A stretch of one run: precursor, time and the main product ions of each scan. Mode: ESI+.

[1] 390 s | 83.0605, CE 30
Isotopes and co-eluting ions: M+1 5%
strong (>30%): 83.0605
weak (<5%): 56.0498

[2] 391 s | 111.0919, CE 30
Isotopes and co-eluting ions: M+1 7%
strong (>30%): 111.0920
medium (5-30%): 70.0653

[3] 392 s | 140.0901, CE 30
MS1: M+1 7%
strong (>30%): 140.0901
medium (5-30%): 97.0841
weak (<5%): 113.0791 116.9719

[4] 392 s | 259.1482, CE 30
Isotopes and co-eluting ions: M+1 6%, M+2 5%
strong (>30%): 205.8679 106.6678 177.1941 117.0575 72.3206 91.6159

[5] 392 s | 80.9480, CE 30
strong (>30%): 80.9478
medium (5-30%): 54.0341 65.9939 59.0750

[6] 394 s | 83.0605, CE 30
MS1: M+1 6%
strong (>30%): 83.0605
weak (<5%): 56.0498

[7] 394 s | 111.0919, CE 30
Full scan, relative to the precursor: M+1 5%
strong (>30%): 111.0919
medium (5-30%): 70.0653

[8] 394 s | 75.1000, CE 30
strong (>30%): 75.1000

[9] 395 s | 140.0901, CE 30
strong (>30%): 140.0901
medium (5-30%): 97.0842
weak (<5%): 113.0791 116.9730

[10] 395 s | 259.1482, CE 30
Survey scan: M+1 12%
strong (>30%): 69.0388 138.0999 256.7104 62.9199

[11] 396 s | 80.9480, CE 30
strong (>30%): 80.9480
medium (5-30%): 77.0940

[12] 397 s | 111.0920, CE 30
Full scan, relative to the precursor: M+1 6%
strong (>30%): 111.0920
medium (5-30%): 70.0654

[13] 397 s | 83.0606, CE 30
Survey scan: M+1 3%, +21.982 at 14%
strong (>30%): 83.0606
weak (<5%): 56.0500

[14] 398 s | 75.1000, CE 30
strong (>30%): 75.0999
weak (<5%): 58.7662

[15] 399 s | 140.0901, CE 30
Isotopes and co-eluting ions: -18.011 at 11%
strong (>30%): 140.0902
medium (5-30%): 97.0843
weak (<5%): 116.9721 52.0325

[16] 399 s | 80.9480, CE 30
strong (>30%): 80.9480
medium (5-30%): 54.0342

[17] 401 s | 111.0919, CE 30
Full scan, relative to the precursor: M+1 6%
strong (>30%): 111.0919
medium (5-30%): 70.0653

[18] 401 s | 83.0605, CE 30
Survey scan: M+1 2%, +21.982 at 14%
strong (>30%): 83.0606
weak (<5%): 56.0498

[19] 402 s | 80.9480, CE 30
strong (>30%): 80.9480
medium (5-30%): 81.0698 81.0528 81.0452

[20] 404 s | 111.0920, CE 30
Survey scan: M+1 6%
strong (>30%): 111.0919
medium (5-30%): 70.0653

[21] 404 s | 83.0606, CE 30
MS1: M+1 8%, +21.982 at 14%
strong (>30%): 83.0606
weak (<5%): 56.0499

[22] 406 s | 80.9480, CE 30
strong (>30%): 80.9481
medium (5-30%): 65.9938

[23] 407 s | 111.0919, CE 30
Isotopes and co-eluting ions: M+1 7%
strong (>30%): 111.0919
medium (5-30%): 70.0653

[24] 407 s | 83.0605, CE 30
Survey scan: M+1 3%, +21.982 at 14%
strong (>30%): 83.0606
weak (<5%): 56.0498

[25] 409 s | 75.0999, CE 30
strong (>30%): 75.0999

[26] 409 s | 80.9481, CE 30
strong (>30%): 80.9480
medium (5-30%): 73.6938

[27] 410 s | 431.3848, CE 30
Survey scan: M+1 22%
strong (>30%): 86.0965 294.5194 269.2880 52.4889 220.5937 238.5010 77.3268 285.7916 71.7574 175.5754 53.5838

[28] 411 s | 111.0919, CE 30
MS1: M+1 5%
strong (>30%): 111.0919
medium (5-30%): 70.0653

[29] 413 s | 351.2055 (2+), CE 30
strong (>30%): 120.0811
medium (5-30%): 129.1029 166.0866 84.0808 86.0964 254.6694
weak (<5%): 270.3176 110.9641 423.2354 170.5988 416.2529 102.9504 58.7543 73.6258 137.7659

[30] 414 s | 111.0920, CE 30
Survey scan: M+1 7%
strong (>30%): 111.0920
medium (5-30%): 70.0654

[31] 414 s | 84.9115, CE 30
strong (>30%): 84.9114

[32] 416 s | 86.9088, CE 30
strong (>30%): 86.9089
weak (<5%): 70.0655 63.9942 52.9268

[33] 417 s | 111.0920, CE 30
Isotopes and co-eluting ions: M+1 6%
strong (>30%): 111.0919
medium (5-30%): 70.0653

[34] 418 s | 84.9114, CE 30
strong (>30%): 84.9114
weak (<5%): 69.8983 70.0812

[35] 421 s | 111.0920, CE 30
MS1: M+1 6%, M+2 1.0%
strong (>30%): 111.0919
medium (5-30%): 70.0653

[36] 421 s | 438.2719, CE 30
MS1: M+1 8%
strong (>30%): 59.0607
weak (<5%): 71.9150 234.7716 147.0231

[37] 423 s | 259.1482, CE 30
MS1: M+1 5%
strong (>30%): 201.9741 246.6177 94.4010 89.4018 128.3400

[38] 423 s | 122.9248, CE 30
strong (>30%): 123.1001
medium (5-30%): 123.0800

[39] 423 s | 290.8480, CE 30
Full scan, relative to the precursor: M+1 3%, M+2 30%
strong (>30%): 122.9248
medium (5-30%): 206.8865

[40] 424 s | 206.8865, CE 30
strong (>30%): 122.9248

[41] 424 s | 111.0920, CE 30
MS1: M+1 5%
strong (>30%): 111.0919
medium (5-30%): 70.0653

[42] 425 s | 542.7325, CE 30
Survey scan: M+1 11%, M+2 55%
strong (>30%): 122.9248 206.8865
medium (5-30%): 290.8479

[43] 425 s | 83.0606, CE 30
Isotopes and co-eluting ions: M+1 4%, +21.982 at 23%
strong (>30%): 83.0605
weak (<5%): 56.0500

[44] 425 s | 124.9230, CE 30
strong (>30%): 85.9246 95.8655 52.9613

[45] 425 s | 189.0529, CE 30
strong (>30%): 177.4507 189.0540 92.6998 115.2815 54.6528

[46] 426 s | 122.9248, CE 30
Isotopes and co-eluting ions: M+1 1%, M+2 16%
strong (>30%): 74.7919 97.0150

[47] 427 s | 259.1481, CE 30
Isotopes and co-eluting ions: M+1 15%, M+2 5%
strong (>30%): 118.5968 113.1737 51.7044 65.1644 53.4245

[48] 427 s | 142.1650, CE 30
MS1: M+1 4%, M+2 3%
strong (>30%): 86.0962 96.0525
medium (5-30%): 142.1643 103.0829

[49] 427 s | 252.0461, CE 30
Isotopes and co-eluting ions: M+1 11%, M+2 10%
strong (>30%): 198.9525 126.0815
medium (5-30%): 128.8484 65.0291

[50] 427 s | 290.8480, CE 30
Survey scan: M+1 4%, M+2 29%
strong (>30%): 122.9248
medium (5-30%): 206.8864

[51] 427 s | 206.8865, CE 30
strong (>30%): 122.9248

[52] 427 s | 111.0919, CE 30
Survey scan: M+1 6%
strong (>30%): 111.0919
medium (5-30%): 70.0653

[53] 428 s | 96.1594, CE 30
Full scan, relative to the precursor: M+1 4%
strong (>30%): 81.0574
medium (5-30%): 79.0547 68.0498 80.0490

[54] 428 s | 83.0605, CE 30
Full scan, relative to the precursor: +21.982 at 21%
strong (>30%): 83.0605
weak (<5%): 56.0498

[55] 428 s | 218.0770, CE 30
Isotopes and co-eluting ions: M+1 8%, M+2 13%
strong (>30%): 218.0770
medium (5-30%): 162.0244 145.0005
weak (<5%): 143.9999 95.0489

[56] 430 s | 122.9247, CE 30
strong (>30%): 79.3146 111.5366

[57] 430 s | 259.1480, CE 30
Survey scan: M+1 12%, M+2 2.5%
strong (>30%): 122.9243 143.4973 59.0795 60.9302 68.5884 53.8714

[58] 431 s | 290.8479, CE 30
strong (>30%): 122.9248
medium (5-30%): 206.8869
weak (<5%): 199.7638 119.8904

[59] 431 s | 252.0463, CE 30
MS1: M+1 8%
strong (>30%): 206.8078 117.4126 174.7428 62.2017 66.2321 109.8531 50.6660

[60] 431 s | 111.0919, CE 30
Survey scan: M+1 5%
strong (>30%): 111.0919
medium (5-30%): 70.0653

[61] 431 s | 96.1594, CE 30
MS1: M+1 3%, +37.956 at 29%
strong (>30%): 81.0575 79.0545

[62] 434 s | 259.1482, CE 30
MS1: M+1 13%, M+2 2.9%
strong (>30%): 122.9248 201.3365 50.5750 202.5249 82.4019 65.3086 96.8455 53.8746

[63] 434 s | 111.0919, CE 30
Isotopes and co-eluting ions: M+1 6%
strong (>30%): 111.0919
medium (5-30%): 70.0653

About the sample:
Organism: Homo sapiens
Acquired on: Thermo Q Exactive Plus Orbitrap
Material: jejunum lumen supernatant
Time: time point 2
Method: HILIC, positive mode
Run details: factor: Time point 2
Data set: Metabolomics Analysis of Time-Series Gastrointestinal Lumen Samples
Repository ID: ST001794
